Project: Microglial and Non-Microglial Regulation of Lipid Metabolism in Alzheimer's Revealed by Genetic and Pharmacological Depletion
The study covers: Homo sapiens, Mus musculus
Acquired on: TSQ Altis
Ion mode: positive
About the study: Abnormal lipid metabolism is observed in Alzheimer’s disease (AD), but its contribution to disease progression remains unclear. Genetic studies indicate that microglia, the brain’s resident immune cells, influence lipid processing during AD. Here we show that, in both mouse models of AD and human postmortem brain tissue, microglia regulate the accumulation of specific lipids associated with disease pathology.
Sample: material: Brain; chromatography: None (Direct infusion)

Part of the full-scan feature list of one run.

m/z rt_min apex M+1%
697.7 0.82 1.4e5 -
587.2 0.83 2.8e5 -
586.4 0.83 2.7e5 -
712.4 0.83 2.5e5 -
807.8 0.83 2.0e5 -
988.5 0.83 1.5e5 -
993.0 0.83 1.5e5 74
806.9 0.83 1.4e5 -
572.1 0.83 1.4e5 -
831.6 0.83 1.4e5 -
837.8 0.83 1.3e5 -
942.6 0.83 1.3e5 -
862.8 0.83 1.2e5 -
723.7 0.84 2.5e5 -
668.5 0.84 2.2e5 -
678.7 0.84 1.8e5 -
908.1 0.84 1.7e5 -
827.8 0.84 1.6e5 -
699.6 0.84 1.6e5 -
623.8 0.84 1.4e5 -
944.1 0.84 1.4e5 -
980.1 0.84 1.0e5 -
548.4 0.84 2.2e5 -
554.5 0.84 2.0e5 -
777.9 0.84 1.9e5 -
599.9 0.84 1.8e5 -
744.3 0.84 1.8e5 -
967.5 0.84 1.6e5 -
531.5 0.84 1.4e5 -
552.7 0.84 1.3e5 -
879.1 0.84 1.1e5 -
701.9 0.84 9.9e4 -
958.4 0.84 9.8e4 -
614.5 0.85 2.5e5 -
622.4 0.85 1.9e5 -
834.0 0.85 1.8e5 -
616.0 0.85 1.8e5 -
886.6 0.85 1.5e5 -
883.9 0.85 1.4e5 -
553.7 0.85 1.4e5 -
915.8 0.85 1.3e5 -
956.2 0.85 1.2e5 -
542.7 0.85 1.1e5 -
690.2 0.86 2.7e5 -
509.6 0.86 2.3e5 -
990.2 0.86 1.6e5 -
560.1 0.86 1.4e5 -
693.8 0.86 1.4e5 -
705.8 0.86 1.3e5 -
974.3 0.86 1.3e5 -
654.3 0.86 1.3e5 -
966.0 0.86 1.2e5 -
555.4 0.86 1.2e5 -
671.8 0.86 1.2e5 -
985.9 0.86 1.2e5 -
755.7 0.86 1.2e5 -
826.0 0.86 1.2e5 -
994.8 0.86 1.0e5 -
748.6 0.87 2.8e5 -
558.7 0.87 2.5e5 -
648.3 0.87 2.1e5 -
751.7 0.87 2.0e5 -
717.5 0.87 2.0e5 -
558.1 0.87 2.0e5 -
591.8 0.87 1.9e5 -
646.4 0.87 1.8e5 -
561.1 0.87 1.6e5 -
507.7 0.87 1.6e5 -
563.6 0.87 1.5e5 -
913.5 0.87 1.2e5 -
909.0 0.87 1.2e5 -
854.6 0.87 1.2e5 -
757.8 0.87 1.1e5 -
953.7 0.87 9.1e4 -
592.2 0.88 2.5e5 -
591.1 0.88 2.4e5 -
709.2 0.88 2.0e5 -
597.2 0.88 1.9e5 -
903.2 0.88 1.8e5 -
557.0 0.88 1.7e5 -
577.3 0.88 1.6e5 -
852.0 0.88 1.6e5 -
713.7 0.88 1.5e5 -
942.1 0.88 1.4e5 -
831.2 0.88 1.4e5 -
703.1 0.88 1.3e5 -
925.6 0.88 9.9e4 -
710.2 0.89 2.8e5 -
819.5 0.89 2.4e5 -
536.9 0.89 2.3e5 -
674.6 0.89 2.3e5 -
549.2 0.89 2.0e5 -
650.8 0.89 1.9e5 -
745.6 0.89 1.8e5 -
675.6 0.89 1.6e5 -
823.0 0.89 1.5e5 -
529.4 0.89 1.3e5 -
668.0 0.89 1.2e5 -
981.6 0.89 1.1e5 -
893.7 0.90 1.6e5 -
